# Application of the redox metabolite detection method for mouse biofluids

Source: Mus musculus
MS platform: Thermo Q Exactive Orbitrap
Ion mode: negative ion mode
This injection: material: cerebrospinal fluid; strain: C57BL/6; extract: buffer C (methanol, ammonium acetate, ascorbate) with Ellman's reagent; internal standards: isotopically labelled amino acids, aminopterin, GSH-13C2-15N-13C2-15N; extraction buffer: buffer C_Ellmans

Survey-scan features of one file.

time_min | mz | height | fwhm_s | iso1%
3.04 | 169.994 | 8.9e6 | 27 | -
3.06 | 184.963 | 4.6e6 | 9 | -
3.14 | 381.976 | 1.2e7 | 18 | 15
3.21 | 365.983 | 2.1e7 | 20 | 16
3.21 | 458.919 | 1.7e7 | 22 | 17
3.23 | 126.970 | 3.1e6 | 10 | -
3.26 | 274.990 | 6.0e6 | 21 | -
3.28 | 184.964 | 4.0e7 | 7 | -
3.28 | 152.992 | 3.1e7 | 6 | 12
3.28 | 154.966 | 1.5e7 | 7 | -
3.28 | 410.970 | 1.2e7 | 18 | 15
3.28 | 126.971 | 6.0e6 | 4 | -
3.28 | 110.993 | 5.4e6 | 4 | -
3.28 | 186.960 | 3.8e6 | 7 | -
3.28 | 107.993 | 3.2e6 | 4 | -
3.31 | 170.013 | 6.2e6 | 7 | -
3.31 | 122.993 | 5.4e6 | 4 | 7
3.33 | 319.977 | 3.7e6 | 18 | 14
3.36 | 126.971 | 1.0e7 | 4 | 6
3.36 | 426.936 | 8.3e6 | 6 | -
3.36 | 107.994 | 5.5e6 | 4 | -
3.38 | 185.968 | 4.6e6 | 12 | 5
3.38 | 426.915 | 3.5e6 | 4 | -
3.38 | 184.955 | 2.9e6 | 6 | -
3.38 | 138.990 | 2.9e6 | 6 | -
3.41 | 178.997 | 3.4e7 | 19 | 8
3.41 | 170.014 | 7.2e6 | 12 | 7
3.43 | 426.949 | 1.8e8 | 19 | 17
3.43 | 184.971 | 8.8e6 | 6 | -
3.43 | 193.013 | 8.1e6 | 22 | -
3.43 | 152.997 | 7.4e6 | 6 | -
3.43 | 154.971 | 3.6e6 | 6 | -
3.43 | 94.983 | 2.8e6 | 7 | -
3.46 | 110.994 | 1.3e7 | 10 | -
3.46 | 124.997 | 5.3e6 | 7 | -
3.50 | 426.977 | 4.1e6 | 3 | 14
3.51 | 154.967 | 3.9e7 | 15 | 7
3.51 | 228.957 | 2.0e7 | 8 | -
3.51 | 122.995 | 1.5e7 | 6 | -
3.51 | 292.972 | 9.1e6 | 23 | -
3.51 | 186.962 | 8.7e6 | 21 | -
3.51 | 257.997 | 7.2e6 | 10 | -
3.51 | 338.967 | 4.7e6 | 18 | 12
3.51 | 426.920 | 3.8e6 | 3 | -
3.51 | 395.001 | 3.4e6 | 3 | -
3.51 | 429.947 | 3.3e6 | 23 | -
3.51 | 152.986 | 2.9e6 | 7 | -
3.51 | 289.961 | 2.8e6 | 28 | -
3.53 | 184.966 | 9.4e7 | 21 | -
3.53 | 110.994 | 1.9e7 | 7 | -
3.60 | 126.971 | 1.3e7 | 6 | -
3.60 | 185.969 | 5.9e6 | 25 | -
3.63 | 258.001 | 9.0e6 | 3 | -
3.63 | 139.992 | 7.2e6 | 7 | -
3.63 | 124.997 | 6.5e6 | 6 | -
3.63 | 154.989 | 5.5e6 | 16 | -
3.65 | 257.973 | 1.4e7 | 4 | -
3.65 | 258.006 | 6.2e6 | 4 | -
3.65 | 121.001 | 4.7e6 | 4 | -
3.68 | 395.001 | 2.6e7 | 5 | 16
3.68 | 394.953 | 2.6e7 | 7 | -
3.68 | 196.984 | 1.2e7 | 9 | -
3.68 | 258.016 | 1.1e7 | 6 | -
3.68 | 257.956 | 7.1e6 | 6 | -
3.68 | 395.030 | 5.2e6 | 4 | -
3.68 | 184.958 | 4.7e6 | 4 | -
3.68 | 426.978 | 3.6e6 | 6 | -
3.68 | 394.916 | 3.5e6 | 6 | -
3.68 | 273.977 | 3.3e6 | 7 | -
3.68 | 204.000 | 3.0e6 | 6 | -
3.70 | 258.001 | 5.3e7 | 4 | -
3.70 | 257.975 | 3.5e7 | 3 | 12
3.70 | 394.996 | 2.0e7 | 6 | 20
3.70 | 258.008 | 2.0e7 | 5 | 13
3.70 | 230.004 | 5.5e6 | 4 | -
3.72 | 257.997 | 6.3e7 | 6 | -
3.72 | 257.968 | 1.4e7 | 9 | -
3.72 | 395.013 | 8.2e6 | 4 | 15
3.72 | 233.984 | 3.5e6 | 3 | -
3.74 | 394.935 | 6.8e6 | 7 | -
3.75 | 153.999 | 9.3e7 | 9 | -
3.75 | 122.993 | 3.4e7 | 4 | -
3.75 | 200.021 | 1.6e7 | 9 | -
3.75 | 140.984 | 8.8e6 | 4 | -
3.75 | 138.022 | 8.2e6 | 4 | -
3.75 | 213.996 | 7.9e6 | 12 | 10
3.75 | 193.011 | 5.7e6 | 4 | -
3.75 | 198.994 | 5.2e6 | 15 | -
3.75 | 230.985 | 3.4e6 | 3 | -
3.75 | 304.983 | 3.2e6 | 4 | -
3.75 | 155.996 | 2.9e6 | 12 | -
3.77 | 260.999 | 8.0e6 | 9 | -
3.79 | 307.998 | 1.7e7 | 10 | -
3.80 | 138.989 | 2.5e8 | 9 | -
3.80 | 394.994 | 7.4e7 | 4 | -
3.80 | 394.928 | 1.6e7 | 6 | -
3.80 | 394.944 | 1.5e7 | 4 | 15
3.80 | 170.001 | 1.1e7 | 6 | -
3.82 | 394.958 | 5.5e7 | 4 | -
3.82 | 257.985 | 2.0e9 | 4 | -
3.82 | 229.990 | 1.9e8 | 4 | -
3.82 | 259.981 | 1.7e8 | 4 | -
3.82 | 394.951 | 6.8e7 | 4 | 16
3.82 | 275.983 | 4.3e7 | 4 | -
3.82 | 426.946 | 4.0e7 | 7 | -
3.82 | 152.987 | 2.2e7 | 6 | -
3.82 | 231.986 | 1.7e7 | 4 | -
3.82 | 227.008 | 1.4e7 | 4 | 11
3.82 | 140.985 | 1.3e7 | 6 | -
3.82 | 306.976 | 1.3e7 | 3 | -
3.82 | 232.977 | 1.1e7 | 4 | -
3.82 | 242.985 | 9.6e6 | 4 | -
3.82 | 197.982 | 7.9e6 | 4 | -
3.82 | 259.004 | 7.0e6 | 15 | -
3.82 | 139.988 | 3.8e6 | 22 | -
3.85 | 138.023 | 1.3e7 | 9 | -
3.85 | 124.997 | 8.3e6 | 10 | -
3.85 | 244.980 | 4.9e6 | 7 | -
3.85 | 428.942 | 4.5e6 | 8 | -
3.87 | 110.994 | 3.6e7 | 12 | -
3.87 | 154.967 | 1.7e7 | 13 | -
3.87 | 427.949 | 6.6e6 | 8 | -
3.87 | 277.982 | 5.9e6 | 15 | -
3.87 | 151.984 | 4.3e6 | 15 | -
3.89 | 139.992 | 2.4e7 | 13 | -
3.89 | 135.989 | 5.7e6 | 15 | -
3.92 | 122.994 | 5.1e7 | 9 | -
3.92 | 153.996 | 2.1e7 | 16 | 7
3.92 | 107.994 | 1.4e7 | 20 | -
3.92 | 152.988 | 8.3e6 | 7 | -
3.92 | 169.991 | 4.5e6 | 7 | -
3.92 | 153.992 | 3.3e6 | 6 | -
3.94 | 257.981 | 3.8e8 | 4 | 14
3.94 | 138.989 | 3.5e8 | 6 | -
3.94 | 259.983 | 2.7e8 | 10 | 14
3.94 | 394.962 | 1.0e8 | 6 | -
3.94 | 197.990 | 1.0e8 | 15 | 8
3.94 | 110.993 | 4.4e7 | 7 | -
3.94 | 229.986 | 3.9e7 | 3 | -
3.94 | 395.001 | 3.0e7 | 5 | -
3.94 | 306.984 | 2.2e7 | 6 | -
3.94 | 205.990 | 1.3e7 | 15 | -
3.94 | 230.003 | 1.2e7 | 6 | -
3.94 | 152.998 | 1.1e7 | 4 | -
3.94 | 154.988 | 1.1e7 | 18 | -
3.94 | 122.991 | 8.4e6 | 4 | -
3.94 | 193.011 | 7.2e6 | 13 | -
3.94 | 216.983 | 6.9e6 | 16 | -
3.94 | 273.975 | 6.7e6 | 6 | -
3.94 | 307.010 | 6.7e6 | 3 | -
3.94 | 204.983 | 6.5e6 | 18 | -
3.94 | 196.979 | 3.8e6 | 4 | -
3.94 | 168.988 | 3.5e6 | 26 | -
3.96 | 257.988 | 2.8e9 | 16 | -
3.96 | 273.983 | 5.3e7 | 16 | -
3.97 | 154.000 | 1.2e8 | 15 | 7
3.97 | 275.986 | 5.9e7 | 16 | -
3.97 | 303.981 | 4.3e7 | 16 | -
3.97 | 394.995 | 2.1e7 | 6 | -
3.97 | 140.984 | 1.9e7 | 10 | 7
3.97 | 395.007 | 1.8e7 | 2 | -
3.97 | 213.996 | 1.5e7 | 15 | 19
3.97 | 275.978 | 1.1e7 | 6 | -
3.97 | 230.986 | 9.0e6 | 12 | -
3.97 | 229.999 | 6.3e6 | 5 | -
3.97 | 230.006 | 5.1e6 | 4 | -
3.97 | 126.971 | 3.4e6 | 7 | -
3.99 | 242.987 | 1.5e7 | 15 | 13
3.99 | 258.997 | 1.1e7 | 7 | -
3.99 | 259.990 | 2.4e8 | 17 | 11
3.99 | 306.992 | 1.9e8 | 16 | -
3.99 | 396.969 | 9.4e7 | 13 | 16
3.99 | 350.984 | 7.1e7 | 16 | 13
3.99 | 232.979 | 2.0e7 | 16 | -
3.99 | 138.982 | 7.3e6 | 12 | -
3.99 | 215.999 | 5.4e6 | 19 | -
3.99 | 217.991 | 5.1e6 | 16 | -
3.99 | 394.932 | 4.4e6 | 6 | -
3.99 | 308.998 | 2.9e6 | 7 | -
4.02 | 257.970 | 4.6e7 | 3 | -
4.02 | 792.954 | 2.8e7 | 10 | -
4.02 | 200.021 | 2.6e7 | 15 | 11
4.02 | 138.985 | 1.8e7 | 7 | -
4.02 | 394.945 | 1.8e7 | 5 | -
4.02 | 199.014 | 1.6e7 | 15 | -
4.02 | 257.962 | 1.4e7 | 3 | -
4.02 | 258.023 | 1.1e7 | 3 | -
4.02 | 257.952 | 9.6e6 | 5 | -
4.02 | 124.997 | 8.7e6 | 10 | -
4.02 | 257.943 | 7.4e6 | 3 | 10
4.02 | 257.934 | 6.7e6 | 4 | -
4.02 | 171.018 | 4.5e6 | 20 | -
4.02 | 175.013 | 3.8e6 | 20 | -
4.02 | 201.005 | 3.7e6 | 15 | -
4.02 | 87.885 | 3.0e6 | 20 | -
4.04 | 395.977 | 1.9e8 | 13 | -
4.04 | 258.990 | 4.4e8 | 17 | -
4.04 | 139.992 | 3.0e7 | 9 | 6
4.04 | 231.985 | 3.0e7 | 3 | -
4.04 | 232.976 | 1.9e7 | 3 | 10
